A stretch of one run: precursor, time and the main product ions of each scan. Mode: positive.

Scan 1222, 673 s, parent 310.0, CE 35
174.9 70
176.9 71
179.9 35
201.9 109
202.7 39
202.9 39
203.9 250
208.0 69
209.0 96
209.9 63
211.0 58
211.9 223
212.4 206
212.9 110
224.8 33
243.9 334
244.9 233
245.9 548
246.9 106
266.8 77
267.8 593
268.8 68
280.6 54
280.9 94
281.9 999
282.9 106
290.8 48
291.0 53

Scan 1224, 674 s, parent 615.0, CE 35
404.9 81
405.9 21
422.9 999
423.9 90
517.9 15
549.3 15

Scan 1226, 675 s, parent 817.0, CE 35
241.9 58
243.9 38
342.1 27
343.9 108
345.9 194
346.9 34
347.8 60
437.9 371
438.9 78
439.9 999
440.9 141
441.9 424
442.9 54
443.9 52
457.0 27
457.5 71
458.7 24
459.5 27
459.6 36
531.9 57
532.8 23
533.9 114
534.8 33
535.8 40
617.0 28
619.0 45
621.0 23
624.7 25

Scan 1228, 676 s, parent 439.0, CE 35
270.9 17
304.8 14
305.1 11
306.8 18
314.9 23
332.9 74
334.0 21
358.6 12
376.8 51
377.8 11
393.9 951
394.9 149
395.8 30
401.9 15
402.9 116
403.4 11
403.8 29
419.8 96
420.8 999
421.8 140

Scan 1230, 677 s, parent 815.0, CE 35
242.0 126
243.9 51
307.9 25
341.8 42
343.9 208
345.9 156
347.9 45
437.9 921
438.9 154
439.8 999
440.8 82
441.8 200
455.4 63
457.2 73
457.6 80
459.4 25
524.9 40
531.9 94
533.9 117
535.8 22
536.0 21
616.9 43
617.1 34
617.9 25
619.1 67
621.0 21
720.9 29
738.2 28

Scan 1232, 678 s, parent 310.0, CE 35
174.9 81
176.7 99
176.9 94
201.9 170
203.0 72
203.9 225
208.0 69
209.0 103
209.9 54
211.0 61
211.9 104
212.4 93
212.9 61
214.0 45
218.0 35
239.9 79
244.0 342
244.9 225
246.0 757
246.9 214
248.0 42
266.8 99
267.8 652
268.8 81
280.9 151
281.9 999
282.9 119
290.9 86

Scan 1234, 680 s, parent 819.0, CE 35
241.8 80
242.0 91
244.0 58
343.9 104
345.9 251
346.9 50
347.8 136
348.0 122
349.9 44
437.7 117
437.9 191
438.7 51
438.9 53
439.8 999
440.8 258
441.9 901
442.6 73
442.9 148
443.8 205
457.2 47
457.6 104
459.2 66
459.6 65
533.9 124
535.8 145
619.0 91
621.0 96
736.2 46

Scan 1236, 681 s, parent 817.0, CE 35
242.0 80
244.0 52
343.9 113
345.9 205
346.9 37
347.9 75
437.9 494
438.8 107
439.9 999
440.9 195
441.9 479
442.8 40
443.0 34
443.9 68
456.9 37
457.6 84
458.5 40
459.5 50
531.9 75
533.0 40
533.7 112
533.9 146
534.9 43
535.8 81
618.8 60
619.0 58
720.8 36
786.3 35

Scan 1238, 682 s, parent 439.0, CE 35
304.9 24
314.8 25
317.9 24
318.2 12
332.9 90
333.9 26
344.0 14
345.9 17
347.7 15
348.8 20
358.8 11
362.2 14
376.9 59
378.0 14
378.6 10
392.9 11
393.8 999
394.9 158
395.8 25
396.0 21
396.9 11
402.8 121
403.8 16
419.9 90
420.9 841
421.9 140

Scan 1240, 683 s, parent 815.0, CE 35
241.8 71
242.0 67
243.7 39
244.0 56
341.6 40
343.7 113
344.0 122
345.9 161
348.0 64
437.9 905
438.9 160
439.8 999
440.7 92
440.9 101
441.8 236
454.9 39
455.3 62
455.5 67
457.5 80
531.8 95
532.1 43
532.8 38
533.8 149
535.9 40
536.1 41
616.9 41
619.0 95
716.8 43

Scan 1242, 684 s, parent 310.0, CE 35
174.9 47
176.9 79
179.9 49
201.9 123
203.8 199
208.0 77
209.1 109
210.0 48
210.9 43
212.1 54
212.5 43
224.9 39
240.0 34
243.9 287
245.0 151
246.0 696
246.9 202
266.7 67
266.9 65
267.9 612
268.8 73
268.9 60
280.9 151
281.9 999
282.9 98
283.1 100
290.9 103
291.9 38

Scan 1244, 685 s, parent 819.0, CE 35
241.9 66
244.0 82
318.8 34
343.9 91
345.9 186
347.8 182
349.7 35
349.9 37
437.8 198
439.0 62
439.9 999
440.9 236
441.9 927
442.9 166
443.9 300
455.7 34
457.5 55
459.5 76
532.0 53
533.9 150
534.8 35
535.8 145
619.1 51
621.0 50
679.7 37
722.6 50
736.3 42
786.3 65

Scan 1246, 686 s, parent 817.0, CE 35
241.9 130
242.1 100
344.0 136
345.6 105
345.9 148
346.1 98
347.9 150
403.8 84
437.7 126
437.9 253
439.9 999
440.3 78
440.9 256
441.7 356
442.0 604
443.2 78
444.0 154
455.1 86
457.7 79
459.5 69
533.6 100
533.9 164
534.9 82
535.9 83
621.2 117
736.9 75
752.6 90
777.7 177

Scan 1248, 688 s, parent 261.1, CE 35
86.9 241
98.0 253
108.8 218
114.9 546
127.9 208
133.1 335
145.0 456
184.9 314
191.9 233
201.0 262
212.0 364
213.9 450
214.1 298
216.0 206
216.8 241
217.1 226
218.0 252
218.7 293
218.9 430
220.0 419
220.3 228
229.0 790
229.7 263
230.0 254
241.7 519
242.1 999
242.9 649
243.2 401

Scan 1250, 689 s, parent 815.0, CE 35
242.0 135
286.8 38
341.7 39
343.9 144
344.9 79
346.0 185
347.9 56
437.9 968
438.8 166
439.8 999
440.9 110
441.9 275
455.5 53
457.0 45
457.3 55
457.6 60
531.9 127
533.9 167
534.9 36
535.8 64
616.7 32
617.0 76
618.8 38
619.0 73
716.0 35
720.8 33
738.8 38
804.2 47

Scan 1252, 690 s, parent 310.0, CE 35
174.9 100
176.8 95
180.0 48
201.9 188
202.9 71
203.9 229
208.0 83
209.0 104
210.0 74
212.0 123
212.4 127
212.9 52
213.9 36
224.9 34
239.9 72
244.0 327
245.0 219
246.0 800
246.9 164
247.1 170
266.7 61
266.9 83
267.8 722
268.8 66
281.0 150
281.9 999
283.0 151
290.9 103

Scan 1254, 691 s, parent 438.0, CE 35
304.9 31
314.9 18
331.9 13
332.8 69
334.8 15
347.8 11
376.9 47
393.9 999
394.9 81
402.8 93
418.9 64
419.8 110
420.9 842

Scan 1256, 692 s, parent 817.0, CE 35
242.0 81
244.0 75
259.9 33
343.9 109
345.9 184
346.9 37
347.9 65
437.9 418
438.9 76
439.9 999
440.9 234
441.9 439
442.9 49
443.9 61
455.2 28
455.6 26
457.3 54
457.6 70
459.3 30
531.9 75
533.9 136
534.9 42
535.6 40
535.7 43
535.9 41
550.1 26
619.0 38
621.1 26

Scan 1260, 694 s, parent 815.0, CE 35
241.9 95
244.0 26
260.0 27
341.7 33
341.9 30
343.9 161
345.9 150
347.8 67
437.9 920
438.9 145
439.9 999
440.9 108
441.9 266
455.0 39
455.3 48
455.5 60
455.9 26
457.3 37
457.6 35
459.4 22
531.8 95
533.8 114
617.0 44
618.9 58
620.8 23
621.0 25
622.7 35
722.7 29

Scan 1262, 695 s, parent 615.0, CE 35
404.9 112
405.9 14
422.9 999
423.9 115

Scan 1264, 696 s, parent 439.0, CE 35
304.9 37
314.8 18
332.9 89
333.8 13
334.9 16
335.1 13
376.9 49
393.8 587
394.9 110
395.8 25
402.8 84
403.7 17
419.8 88
420.8 999
421.8 132

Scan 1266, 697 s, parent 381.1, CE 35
173.0 12
202.0 99
203.0 11
218.9 999
220.0 87
311.9 296
312.8 46
313.0 49
313.8 39
363.0 37
364.0 11

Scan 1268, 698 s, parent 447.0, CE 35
209.9 36
211.9 25
250.7 31
250.9 32
278.8 21
294.8 16
312.8 130
313.7 14
313.8 11
314.0 11
322.4 10
322.8 30
323.0 22
340.9 102
341.9 19
350.1 11
356.8 71
357.7 12
366.9 11
384.9 110
385.7 16
401.9 15
410.8 106
428.8 999
429.8 115

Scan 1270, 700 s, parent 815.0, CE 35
241.9 106
243.9 48
259.8 30
286.7 40
343.8 136
344.0 150
346.0 148
347.8 91
437.9 983
438.7 131
438.9 142
439.9 999
440.8 126
441.9 218
455.3 56
455.6 37
457.0 29
457.2 47
457.6 64
459.5 38
531.6 62
531.9 95
533.9 175
535.8 49
617.0 30
618.0 32
618.9 52
619.1 51

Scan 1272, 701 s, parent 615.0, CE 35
404.9 75
405.9 10
422.9 999
423.9 104

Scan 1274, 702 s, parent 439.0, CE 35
304.9 37
305.9 10
314.9 22
332.8 89
334.9 12
341.5 11
342.4 11
376.7 41
376.9 47
377.7 14
393.9 889
394.8 114
395.8 22
396.0 18
402.0 11
402.9 122
403.8 17
419.8 79
420.9 999
421.9 155

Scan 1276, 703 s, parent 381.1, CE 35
173.0 10
175.0 12
202.0 93
219.0 999
220.0 94
311.9 215
312.9 22
313.9 30
363.0 27

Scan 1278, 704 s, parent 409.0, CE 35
214.9 63
215.9 52
217.0 21
234.9 16
274.7 25
275.0 35
300.9 11
318.8 101
319.0 100
319.9 20
328.8 13
344.8 18
346.8 82
347.9 12
362.9 74
364.0 10
372.9 38
389.9 26
390.9 999
391.8 134

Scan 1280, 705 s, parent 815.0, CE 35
241.9 106
244.0 37
259.7 24
259.8 30
286.7 26
341.9 56
343.9 166
345.6 27
345.9 143
347.9 56
437.8 952
438.8 168
439.8 999
440.8 118
441.9 204
455.1 32
455.6 52
455.8 39
457.0 24
457.5 77
531.8 94
533.0 28
533.9 125
535.8 37
617.0 63
619.0 73
621.0 33
720.8 38

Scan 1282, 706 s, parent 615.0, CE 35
404.9 98
405.9 12
422.9 999
423.9 94

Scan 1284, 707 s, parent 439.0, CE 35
271.0 11
304.6 14
304.9 30
314.9 27
331.8 11
332.9 95
333.8 21
334.9 17
343.0 11
347.9 12
376.8 55
393.8 776
394.9 109
395.9 37
402.0 17
402.8 108
403.7 12
403.9 19
419.8 94
420.8 999
421.7 84
421.9 96

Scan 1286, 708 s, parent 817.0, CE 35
241.8 59
242.0 52
243.9 46
343.9 128
345.9 188
347.9 70
437.9 285
438.9 129
439.9 999
440.8 149
441.0 136
441.8 443
442.9 72
443.9 77
456.9 27
457.6 69
459.5 40
531.9 29
533.8 89
534.9 42
535.9 55
536.1 38
618.6 35
619.0 34
619.9 38
621.1 52
624.9 40
744.1 32

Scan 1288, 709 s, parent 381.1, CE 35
202.0 92
219.0 999
220.0 84
311.9 304
312.8 37
313.9 33
363.0 39
364.0 13

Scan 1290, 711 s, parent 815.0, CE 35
242.0 98
244.0 53
307.9 25
340.0 25
341.9 33
343.8 114
344.0 111
345.9 146
347.9 36
437.9 718
438.9 128
439.9 999
440.7 38
441.0 114
442.0 261
455.4 48
457.1 38
457.6 67
531.9 127
533.9 117
535.8 30
552.0 24
616.7 30
617.0 67
619.1 60
620.9 27
622.8 41
716.5 27

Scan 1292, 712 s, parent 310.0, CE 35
174.9 57
176.9 84
201.9 139
202.9 49
203.9 242
205.0 34
208.0 72
209.0 141
210.0 70
210.9 61
211.9 190
212.4 121
212.8 55
244.0 340
245.0 200
246.0 794
246.9 207
262.9 44
265.9 36
266.9 91
267.8 698
268.6 49
268.9 51
280.9 140
281.9 999
282.8 115
290.8 64
291.0 51

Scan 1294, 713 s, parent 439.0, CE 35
270.7 10
304.7 11
305.0 29
314.8 17
331.8 10
332.8 87
333.8 11
334.9 23
343.9 11
347.8 11
348.9 10
358.8 14
359.0 10
376.8 59
393.9 943
394.8 157
395.9 48
402.8 76
403.8 10
419.9 130
420.9 999
421.9 143

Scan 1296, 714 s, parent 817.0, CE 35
242.0 88
244.0 64
343.9 104
345.8 197
346.8 33
347.8 99
403.9 29
437.9 357
438.9 57
439.2 33
439.9 999
441.0 202
441.9 369
443.8 62
455.5 42
457.0 38
457.3 49
457.6 66
531.7 44
531.9 49
532.7 32
533.7 129
533.9 120
535.9 69
616.9 36
619.0 56
621.1 29
736.2 37

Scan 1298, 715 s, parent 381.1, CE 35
202.0 89
203.0 10
218.9 999
219.9 67
311.9 342
312.9 54
313.8 42
362.9 40

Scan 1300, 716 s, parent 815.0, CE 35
241.8 74
244.0 114
344.0 178
345.9 253
347.8 66
437.8 999
438.8 142
439.9 937
440.7 57
440.9 150
441.7 218
441.9 220
455.3 86
455.7 94
457.3 129
531.7 113
532.0 148
532.9 73
533.9 164
534.8 78
535.8 85
563.5 61
616.9 60
617.2 54
618.9 61
619.1 51
738.8 48
804.8 56

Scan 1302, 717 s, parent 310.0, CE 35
174.9 41
175.9 36
176.9 86
201.9 109
202.9 55
204.0 264
205.0 31
207.9 57
209.0 92
210.0 39
211.0 34
212.0 33
218.0 28
224.9 26
236.8 26
239.9 48
243.9 316
245.0 215
246.0 747
247.0 188
266.8 76
267.9 614
268.8 93
281.0 148
281.9 999
282.9 148
290.9 92
291.9 29

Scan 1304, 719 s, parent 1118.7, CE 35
609.4 78
649.3 81
653.5 54
665.3 166
709.1 50
736.8 71
821.5 131
846.4 51
869.9 53
926.4 232
927.0 142
940.5 71
942.7 59
958.6 96
970.9 141
990.5 62
1020.3 98
1020.8 103
1021.3 98
1022.2 66
1023.1 90
1063.6 57
1074.6 110
1075.7 71
1098.9 125
1101.3 999
1102.3 143
1105.5 59

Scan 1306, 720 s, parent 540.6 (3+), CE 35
443.9 28
453.5 48
456.2 30
482.0 59
482.2 48
491.1 201
491.4 136
491.8 62
497.7 45
509.6 90
510.0 51
510.2 64
510.5 41
519.7 31
524.7 33
525.4 88
525.8 97
526.1 36
555.1 34
582.5 29
582.8 29
583.1 55
679.6 34
679.9 48
680.2 38
736.2 957
736.8 999
1221.6 28

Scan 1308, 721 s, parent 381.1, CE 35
172.9 10
202.0 98
203.0 11
219.0 999
219.9 86
311.9 223
312.9 37
313.9 31
362.9 33
364.0 10

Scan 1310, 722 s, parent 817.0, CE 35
241.9 75
343.8 100
345.9 102
347.9 72
437.9 350
438.9 60
439.9 999
440.9 207
441.8 297
443.6 46
443.8 49
457.4 68
457.6 78
459.5 44
531.7 46
533.9 122
535.9 50
536.1 58
537.9 40
563.0 42
619.0 78
620.9 51
679.7 38
722.8 39
736.1 41
736.3 47
786.5 81
786.8 102

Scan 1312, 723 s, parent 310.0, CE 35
174.9 49
176.9 72
179.9 38
181.0 22
201.8 137
202.8 25
203.9 265
204.9 24
208.0 44
209.0 79
210.1 59
211.0 54
218.0 27
224.8 27
236.9 32
239.9 29
244.0 335
245.0 199
245.9 699
246.9 211
266.8 68
267.9 656
268.9 68
280.9 135
281.8 999
282.9 134
291.0 122
291.9 23

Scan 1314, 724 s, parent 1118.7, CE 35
498.9 342
517.6 116
522.7 183
666.0 162
739.4 134
805.1 104
864.9 290
905.0 143
924.4 120
924.8 131
925.8 208
929.0 167
929.5 178
959.9 135
960.3 195
990.4 96
995.6 300
1004.1 216
1009.5 123
1021.1 207
1022.3 143
1076.9 443
1079.5 117
1080.7 143
1081.6 238
1100.5 310
1101.1 937
1101.5 999

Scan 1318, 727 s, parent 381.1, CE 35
174.9 11
201.9 88
202.9 12
219.0 999
220.0 92
311.9 361
312.5 17
312.9 38
313.9 32
335.9 11
362.9 27
363.1 26

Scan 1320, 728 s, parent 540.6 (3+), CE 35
453.8 24
475.2 39
491.3 157
491.8 68
492.2 21
497.5 32
497.7 42
503.8 18
509.4 93
509.8 84
510.1 48
520.0 16
520.9 18
521.7 19
522.0 18
525.5 90
526.1 17
582.5 19
626.2 31
679.7 59
680.1 18
680.3 32
727.6 20
736.3 999
736.7 706
737.3 318
737.7 80
808.3 26

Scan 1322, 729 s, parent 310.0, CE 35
174.8 62
176.8 68
180.0 43
201.9 109
202.9 57
203.9 221
208.0 57
208.7 27
208.9 65
209.1 63
210.0 44
211.0 43
217.9 27
244.0 281
245.0 172
246.0 577
247.0 151
265.8 31
266.9 65
267.9 536
268.9 62
280.0 27
281.0 128
281.9 999
282.9 119
290.9 365
291.9 62
293.0 28

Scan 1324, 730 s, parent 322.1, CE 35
158.0 53
175.0 23
175.9 106
193.0 999
193.9 82
233.0 38
279.9 11
280.9 10
302.9 12
304.0 62
304.9 19
305.1 19

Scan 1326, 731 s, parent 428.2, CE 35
185.0 45
229.0 30
236.7 46
237.1 24
252.7 23
261.1 27
264.7 27
264.9 24
266.0 999
267.0 71
268.9 34
296.9 42
315.0 47
329.0 24
341.0 47
381.0 49
381.9 25
382.9 65
385.7 22
386.7 45
386.9 27
387.8 46
408.8 53
409.7 29
410.0 22
410.2 35
410.9 52
419.7 26

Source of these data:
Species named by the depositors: Lotus japonicus
Instrument: LTQ-FT (Thermo Fisher Scientific)
Sample: ecotype: B-129; organism: Lotus japonicus; tissue: stem
Data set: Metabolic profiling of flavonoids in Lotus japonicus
